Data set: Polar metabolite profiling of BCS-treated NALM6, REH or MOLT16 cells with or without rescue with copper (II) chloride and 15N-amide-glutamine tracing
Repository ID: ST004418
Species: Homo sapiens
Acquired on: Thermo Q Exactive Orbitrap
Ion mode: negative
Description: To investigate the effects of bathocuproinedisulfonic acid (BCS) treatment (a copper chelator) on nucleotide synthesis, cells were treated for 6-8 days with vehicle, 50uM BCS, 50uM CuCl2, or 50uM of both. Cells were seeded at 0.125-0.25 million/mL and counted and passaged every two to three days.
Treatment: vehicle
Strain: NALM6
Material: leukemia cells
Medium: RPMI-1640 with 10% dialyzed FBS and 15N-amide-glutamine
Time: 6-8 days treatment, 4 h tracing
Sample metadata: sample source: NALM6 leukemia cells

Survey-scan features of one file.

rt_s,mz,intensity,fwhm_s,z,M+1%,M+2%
412,84.333,3.2e5,13,-,-,-
412,154.998,2.6e5,6,-,-,-
412,776.959,2.6e5,7,-,-,-
412,156.003,2.4e5,13,-,-,-
412,243.990,2.4e5,3,-,-,-
412,372.958,2.3e5,14,-,-,-
412,277.019,2.3e5,8,-,-,-
412,396.934,2.2e5,10,-,-,-
412,154.048,1.7e5,6,-,-,-
412,198.987,1.6e5,15,-,-,-
412,183.989,1.5e5,19,-,-,-
413,112.990,1.2e6,6,-,-,-
413,126.988,5.2e5,22,-,-,-
413,139.007,2.1e5,6,-,-,-
413,97.041,1.8e5,27,-,-,-
413,87.045,1.5e5,34,-,-,-
413,626.953,1.2e5,10,-,-,-
414,307.004,1.5e5,9,-,-,-
415,277.944,2.0e5,6,-,-,-
415,257.875,1.6e5,7,-,-,-
416,394.758,4.8e5,10,-,-,-
416,424.581,3.0e5,6,-,-,-
416,129.094,2.1e5,70,-,-,-
416,159.016,1.3e5,10,-,-,-
418,157.125,5.8e5,126,-,-,-
418,75.009,5.5e5,18,-,-,-
418,129.057,2.4e5,93,-,-,-
418,608.975,1.9e5,24,-,-,-
418,428.933,1.3e5,13,-,-,-
419,199.172,2.4e5,92,-,-,-
421,245.016,2.1e6,13,1,8,-
421,726.994,1.6e6,13,1,30,-
421,217.021,1.2e6,16,1,13,-
421,246.024,6.0e5,6,-,-,-
421,537.011,5.5e5,17,1,26,-
421,316.040,4.7e5,9,1,19,-
421,187.023,4.6e5,7,-,-,-
421,780.949,3.6e5,16,1,39,-
421,153.993,2.4e5,6,-,-,-
421,261.011,2.3e5,5,-,-,-
421,306.967,1.8e5,6,-,-,-
421,199.992,1.5e5,49,-,-,-
421,96.009,1.4e5,15,-,-,-
422,553.005,4.4e5,14,1,31,-
422,226.998,2.8e5,7,-,-,-
422,347.026,2.0e5,16,-,-,-
422,295.885,1.5e5,6,-,-,-
422,458.903,1.5e5,17,-,-,-
422,307.004,1.2e5,3,-,-,-
423,106.042,8.3e5,6,-,-,-
423,75.009,8.2e5,6,-,-,-
423,141.019,1.7e5,16,-,-,-
423,111.022,1.4e5,19,-,-,-
423,82.030,1.3e5,15,-,-,-
423,802.931,1.3e5,12,-,-,-
425,114.058,1.1e6,6,-,-,-
425,177.042,1.0e6,62,-,-,-
425,115.042,3.9e5,64,-,-,-
426,143.109,6.0e5,90,-,-,-
426,201.027,4.5e5,19,-,-,-
426,384.975,3.3e5,13,-,-,-
428,200.999,1.3e5,18,-,-,-
429,355.053,1.3e6,8,1,12,3
429,337.042,3.7e5,14,-,-,-
429,527.026,1.6e5,7,-,-,-
429,122.087,1.0e6,22,-,-,-
429,134.051,4.0e5,6,-,-,-
429,335.044,3.3e5,7,-,-,-
429,189.005,3.0e5,21,-,-,-
429,106.997,1.8e5,9,-,-,-
429,153.993,1.7e5,16,-,-,-
429,307.048,1.7e5,7,-,-,-
431,365.035,1.1e6,9,1,19,-
431,163.026,2.1e6,15,1,5,-
431,555.021,1.4e6,7,1,25,35
431,323.063,1.3e6,13,1,14,-
431,728.992,5.8e5,9,1,30,58
431,782.946,3.0e5,13,1,46,-
431,386.973,2.7e5,11,-,-,-
431,261.043,2.0e5,7,-,-,-
431,338.073,1.8e5,6,-,-,-
431,351.960,1.7e5,9,-,-,-
431,143.073,1.5e5,61,-,-,-
432,382.966,6.7e5,12,1,15,9
432,378.988,4.1e5,12,1,19,-
432,390.049,2.1e5,12,-,-,-
432,259.130,1.2e5,11,-,-,-
432,363.038,1.9e6,11,1,13,-
432,121.001,1.6e6,15,-,-,-
432,247.027,1.2e6,4,-,-,-
432,165.998,1.2e6,15,-,-,-
432,116.073,1.2e6,22,-,-,-
432,207.052,8.8e5,15,-,-,-
432,254.016,6.8e5,5,-,-,-
432,158.016,6.3e5,9,-,-,-
432,106.042,6.1e5,6,-,-,-
432,142.016,5.4e5,15,-,-,-
432,362.042,4.9e5,12,-,-,-
432,203.038,4.0e5,9,-,-,-
432,288.976,3.8e5,3,-,-,-
432,116.037,3.7e5,15,-,-,-
432,291.009,3.7e5,12,-,-,-
432,203.021,3.7e5,13,-,-,-
432,287.041,3.4e5,14,-,-,-
432,115.078,3.3e5,90,-,-,-
432,246.031,2.9e5,3,-,-,-
432,171.140,2.9e5,93,-,-,-
432,187.026,2.8e5,12,-,-,-
432,235.047,2.8e5,11,-,-,-
432,291.053,2.4e5,5,-,-,-
432,381.032,2.4e5,10,-,-,-
432,236.006,2.3e5,3,-,-,-
432,153.993,2.1e5,10,-,-,-
432,319.048,1.9e5,12,-,-,-
432,774.960,1.9e5,6,-,-,-
432,425.989,1.8e5,5,-,-,-
432,122.008,1.7e5,15,-,-,-
432,231.033,1.6e5,2,-,-,-
432,91.250,1.5e5,10,-,-,-
432,368.982,1.5e5,11,-,-,-
432,302.052,1.4e5,14,-,-,-
434,119.037,2.3e6,12,-,-,-
434,115.005,7.9e5,6,-,-,-
434,217.036,5.9e5,13,-,-,-
434,333.047,3.9e5,12,-,-,-
434,256.047,3.3e5,12,1,18,-
434,72.993,2.9e5,15,-,-,-
434,129.040,2.8e5,13,-,-,-
434,122.026,2.6e5,81,-,-,-
434,232.007,2.2e5,11,-,-,-
434,192.053,2.0e5,12,-,-,-
434,289.057,2.0e5,12,-,-,-
434,155.048,2.0e5,13,-,-,-
434,752.972,1.9e5,10,-,-,-
434,203.057,1.9e5,10,-,-,-
434,189.042,1.8e5,15,-,-,-
434,579.001,1.8e5,12,1,25,-
434,336.066,1.7e5,11,-,-,-
434,221.031,1.7e5,12,-,-,-
434,242.024,1.3e5,12,-,-,-
434,140.037,1.3e5,21,-,-,-
434,282.063,1.2e5,12,-,-,-
435,172.027,8.2e5,13,-,-,-
435,120.071,7.4e5,18,-,-,-
435,193.036,2.3e5,13,-,-,-
435,102.028,1.7e5,13,-,-,-
435,143.036,1.4e5,55,-,-,-
435,204.052,1.2e5,6,-,-,-
435,199.026,1.2e5,7,-,-,-
437,321.001,2.3e6,13,-,-,-
437,335.063,1.2e6,13,-,-,-
437,121.031,7.9e5,108,-,-,-
437,127.005,5.4e5,37,-,-,-
437,275.041,4.3e5,13,1,15,-
437,249.062,4.2e5,12,-,-,-
437,174.042,3.4e5,15,-,-,-
437,291.036,3.4e5,14,-,-,-
437,231.015,3.2e5,10,-,-,-
437,393.049,2.4e5,10,-,-,-
437,245.031,2.2e5,15,-,-,-
437,274.025,2.2e5,7,-,-,-
437,263.041,2.0e5,11,-,-,-
437,244.008,1.9e5,6,-,-,-
437,364.806,1.9e5,7,-,-,-
437,202.037,1.8e5,15,-,-,-
437,333.028,1.7e5,6,-,-,-
437,124.990,1.4e5,12,-,-,-
437,347.043,1.3e5,13,-,-,-
437,447.060,1.3e5,13,-,-,-
437,159.998,1.2e5,12,-,-,-
437,200.058,1.2e5,16,-,-,-
437,151.053,1.2e5,9,-,-,-
438,304.068,1.4e6,11,-,-,-
438,241.021,8.6e5,12,-,-,-
438,353.037,2.5e5,10,1,24,-
438,161.011,1.5e6,10,-,-,-
438,71.014,7.8e5,13,-,-,-
438,150.003,6.8e5,13,-,-,-
438,140.001,6.0e5,13,-,-,-
438,197.032,4.9e5,12,-,-,-
438,83.014,4.5e5,16,-,-,-
438,322.997,2.2e5,13,-,-,-
438,260.981,1.9e5,4,-,-,-
438,233.982,1.6e5,4,-,-,-
438,125.037,1.3e5,13,-,-,-
440,124.000,2.4e6,13,1,7,4
440,99.009,2.1e6,27,-,-,-
440,230.011,2.0e6,12,-,-,-
440,111.010,1.7e6,19,-,-,-
440,135.032,1.3e6,15,-,-,-
440,586.993,1.1e6,24,1,22,11
440,361.023,1.0e6,6,1,13,-
440,275.022,9.7e5,11,1,8,-
440,518.964,6.2e5,9,1,25,12
440,294.994,4.8e5,16,-,-,-
440,360.027,2.8e5,6,-,-,-
440,201.983,2.4e5,13,-,-,-
440,292.012,2.2e5,13,-,-,-
440,215.068,2.1e5,13,-,-,-
440,407.064,2.1e5,12,-,-,-
